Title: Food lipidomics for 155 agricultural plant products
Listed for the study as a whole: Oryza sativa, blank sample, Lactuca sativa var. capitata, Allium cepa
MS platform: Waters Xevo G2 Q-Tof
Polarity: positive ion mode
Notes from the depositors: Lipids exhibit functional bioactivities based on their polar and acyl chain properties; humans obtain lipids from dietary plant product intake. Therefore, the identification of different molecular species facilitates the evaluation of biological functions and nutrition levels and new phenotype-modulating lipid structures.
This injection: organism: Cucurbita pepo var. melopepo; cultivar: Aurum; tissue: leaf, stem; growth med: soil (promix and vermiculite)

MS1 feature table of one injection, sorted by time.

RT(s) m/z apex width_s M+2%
500 784.574 3.8e2 16 -
502 689.626 1.0e3 8 -
502 1022.908 8.2e2 9 -
502 1008.914 7.6e2 7 -
502 1040.916 7.5e2 9 -
502 1035.858 7.0e2 10 -
502 982.919 4.6e2 7 -
502 946.863 4.0e2 7 -
504 690.608 1.6e3 5 -
504 1005.904 1.4e3 8 -
504 969.868 9.5e2 7 -
504 972.865 8.5e2 6 -
504 861.761 7.2e2 9 -
504 1035.917 4.3e2 10 -
504 1045.944 4.0e2 9 -
504 967.896 3.4e2 9 -
504 1045.903 3.3e2 9 -
505 676.603 6.4e2 10 -
505 1036.908 4.4e2 12 -
505 1066.937 4.0e2 10 -
507 926.819 8.5e2 14 -
507 170.130 1.1e3 24 -
507 1269.017 5.4e2 3 -
507 573.481 4.3e2 3 -
508 810.757 1.4e3 9 -
508 853.734 1.2e3 6 -
508 964.849 5.9e2 7 -
508 862.766 5.4e2 8 -
509 854.724 1.0e3 5 -
509 862.780 7.3e2 8 -
509 762.705 4.7e2 6 -
509 870.710 4.6e2 3 -
509 894.534 3.0e2 9 -
509 191.181 2.9e2 6 -
510 705.613 1.3e3 9 -
510 410.384 8.0e2 11 -
510 713.505 4.5e2 10 -
510 676.593 4.2e2 7 -
510 872.604 3.7e2 11 -
510 111.093 3.6e2 14 -
510 788.761 7.9e2 6 -
510 893.533 7.4e2 6 -
510 881.739 4.0e2 5 -
510 758.571 3.5e2 4 -
510 991.864 3.5e2 5 -
510 338.342 3.0e2 4 -
511 545.504 1.1e3 4 -
511 763.693 5.8e2 3 -
511 888.798 5.4e2 3 -
511 852.776 5.0e2 14 -
511 1005.879 4.9e2 4 -
511 778.537 4.4e2 8 -
512 879.738 1.4e3 4 -
512 615.615 8.7e2 6 -
512 811.758 7.4e2 11 -
512 688.639 6.1e2 7 -
512 689.493 5.9e2 11 -
512 757.547 5.4e2 15 -
513 669.608 7.2e2 3 -
513 877.792 1.4e3 9 -
513 727.670 7.0e2 6 -
513 634.647 5.3e2 4 -
513 616.607 4.3e2 4 -
513 944.830 4.0e2 9 -
513 575.503 3.1e2 9 -
514 1077.918 7.1e2 5 -
514 831.709 6.9e2 8 -
514 880.719 5.1e2 8 -
514 279.235 4.9e2 6 -
514 966.823 3.2e2 3 -
514 693.462 2.9e2 4 -
515 831.724 1.5e3 5 -
515 966.875 9.6e2 6 -
515 941.833 9.4e2 4 -
515 537.449 8.9e2 16 -
515 893.546 6.1e2 7 -
515 1364.185 4.1e2 6 -
515 712.647 3.9e2 6 -
515 731.634 3.6e2 5 -
515 713.667 3.4e2 7 -
516 966.893 5.8e2 6 -
516 689.481 3.9e2 7 -
516 779.508 3.6e2 5 -
516 873.587 3.0e2 5 -
516 396.372 1.0e3 6 -
516 756.552 1.0e3 10 -
516 905.755 6.1e2 6 -
516 682.638 5.8e2 3 -
516 1004.798 4.5e2 4 -
516 671.450 2.8e2 5 -
517 942.827 8.3e2 10 -
517 682.663 6.7e2 7 -
517 778.556 4.9e2 4 -
518 903.817 7.7e2 9 -
518 537.432 7.2e2 9 -
518 710.684 5.3e2 5 -
518 778.515 4.8e2 4 -
519 906.756 4.3e2 6 -
519 796.512 3.6e2 5 -
519 695.469 3.1e2 9 -
